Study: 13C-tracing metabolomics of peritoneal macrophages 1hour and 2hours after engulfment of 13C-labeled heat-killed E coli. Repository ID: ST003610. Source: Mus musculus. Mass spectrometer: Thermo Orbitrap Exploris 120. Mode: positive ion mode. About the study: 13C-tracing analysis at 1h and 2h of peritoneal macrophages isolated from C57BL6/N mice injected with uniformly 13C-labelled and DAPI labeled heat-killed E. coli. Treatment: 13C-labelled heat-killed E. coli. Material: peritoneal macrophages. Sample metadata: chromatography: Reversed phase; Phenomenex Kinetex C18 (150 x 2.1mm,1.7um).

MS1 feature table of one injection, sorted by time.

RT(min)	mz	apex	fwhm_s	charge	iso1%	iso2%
1.70	948.215	9.7e4	1	-	-	-
1.70	258.979	9.2e4	1	-	-	-
1.70	290.189	7.4e4	2	-	-	-
1.70	777.635	6.8e4	1	2	135	-
1.70	778.387	5.0e4	1	-	-	-
1.70	499.772	3.5e5	1	-	-	-
1.70	499.522	3.1e5	1	2	60	-
1.70	400.019	3.0e5	1	-	-	-
1.70	399.818	2.9e5	1	-	-	-
1.70	400.219	1.7e5	1	-	-	-
1.70	288.939	7.0e4	1	-	-	-
1.70	542.704	5.1e4	1	-	-	-
1.70	302.472	1.1e5	1	3	48	-
1.70	366.205	9.3e4	1	-	-	-
1.70	478.236	5.4e4	1	-	-	-
1.71	460.747	7.5e5	1	-	-	-
1.71	445.444	5.1e5	1	-	-	-
1.71	292.192	4.5e5	1	-	-	-
1.71	556.553	4.3e5	1	2	61	-
1.71	445.244	4.0e5	1	-	-	-
1.71	556.304	3.4e5	1	1	23	-
1.71	292.443	2.9e5	1	-	-	-
1.71	465.654	1.9e5	1	-	-	-
1.71	465.454	1.0e5	1	-	-	-
1.71	875.263	9.2e4	1	-	-	-
1.71	750.227	5.8e4	1	-	-	-
1.71	399.207	5.5e4	1	-	-	-
1.71	638.932	5.1e4	1	-	-	-
1.71	460.496	8.8e5	1	2	49	-
1.71	517.278	8.6e5	1	2	54	-
1.71	565.604	7.6e5	1	3	100	-
1.71	613.659	5.1e5	1	3	83	-
1.71	556.803	4.1e5	1	-	-	-
1.71	457.982	3.6e5	1	-	-	-
1.71	447.229	3.5e5	1	-	-	-
1.71	445.643	3.5e5	2	-	-	-
1.71	519.285	3.5e5	1	-	-	-
1.71	441.788	3.4e5	1	-	-	-
1.71	281.186	3.4e5	1	-	-	-
1.71	281.437	2.6e5	1	-	-	-
1.71	519.085	2.6e5	1	-	-	-
1.71	519.486	2.4e5	1	-	-	-
1.71	447.479	2.4e5	1	-	-	-
1.71	542.040	2.0e5	1	-	-	-
1.71	433.833	2.0e5	1	-	-	-
1.71	461.248	1.6e5	1	-	-	-
1.71	581.815	1.4e5	1	-	-	-
1.71	465.852	1.4e5	1	-	-	-
1.71	566.606	1.3e5	1	-	-	-
1.71	445.844	1.3e5	1	-	-	-
1.71	581.566	1.2e5	1	-	-	-
1.71	389.254	1.2e5	1	-	-	-
1.71	875.430	1.1e5	2	-	-	-
1.71	374.579	9.7e4	1	-	-	-
1.72	507.775	9.9e5	1	2	70	-
1.72	517.528	9.3e5	1	-	-	-
1.72	99.512	8.2e5	2	-	-	-
1.72	102.034	6.1e5	2	-	-	-
1.72	280.186	4.3e5	1	3	50	-
1.72	271.846	3.2e5	1	3	50	-
1.72	146.118	2.9e5	1	-	-	-
1.72	100.510	2.7e5	1	-	-	-
1.72	229.155	2.6e5	1	-	-	-
1.72	518.029	2.1e5	1	-	-	-
1.72	689.368	1.8e5	2	3	106	-
1.72	284.186	1.6e5	1	-	-	-
1.72	94.045	1.6e5	2	-	-	-
1.72	539.792	1.4e5	2	2	101	-
1.72	309.536	1.3e5	1	-	-	-
1.72	110.522	1.2e5	2	-	-	-
1.72	97.515	9.9e4	1	-	-	-
1.72	265.155	7.9e5	1	-	-	-
1.72	295.165	6.9e5	1	-	-	-
1.72	112.018	5.1e5	2	-	-	-
1.72	202.078	4.4e5	1	-	-	-
1.72	82.537	3.0e5	1	-	-	-
1.72	726.220	2.7e5	1	-	-	-
1.72	696.655	2.6e5	1	-	-	-
1.72	700.654	2.6e5	1	-	-	-
1.72	328.199	2.3e5	1	-	-	-
1.72	812.596	2.3e5	1	-	-	-
1.72	90.507	2.3e5	2	-	-	-
1.72	677.367	2.1e5	1	-	-	-
1.72	342.875	2.0e5	1	-	-	-
1.72	561.625	2.0e5	1	3	114	-
1.72	739.388	1.9e5	2	1	38	-
1.72	728.369	1.7e5	1	-	-	-
1.72	817.598	1.6e5	1	-	-	-
1.72	697.085	1.6e5	1	-	-	-
1.72	403.233	1.5e5	1	-	-	-
1.72	257.170	1.4e5	1	-	-	-
1.72	701.371	1.3e5	1	-	-	-
1.72	799.820	1.3e5	1	-	-	-
1.72	740.248	1.3e5	1	-	-	-
1.72	701.228	1.2e5	1	-	-	-
1.72	812.429	1.2e5	1	3	93	-
1.72	88.509	1.1e5	1	-	-	-
1.72	701.084	1.1e5	1	-	-	-
1.72	111.522	1.0e5	2	-	-	-
1.72	90.008	9.3e4	2	-	-	-
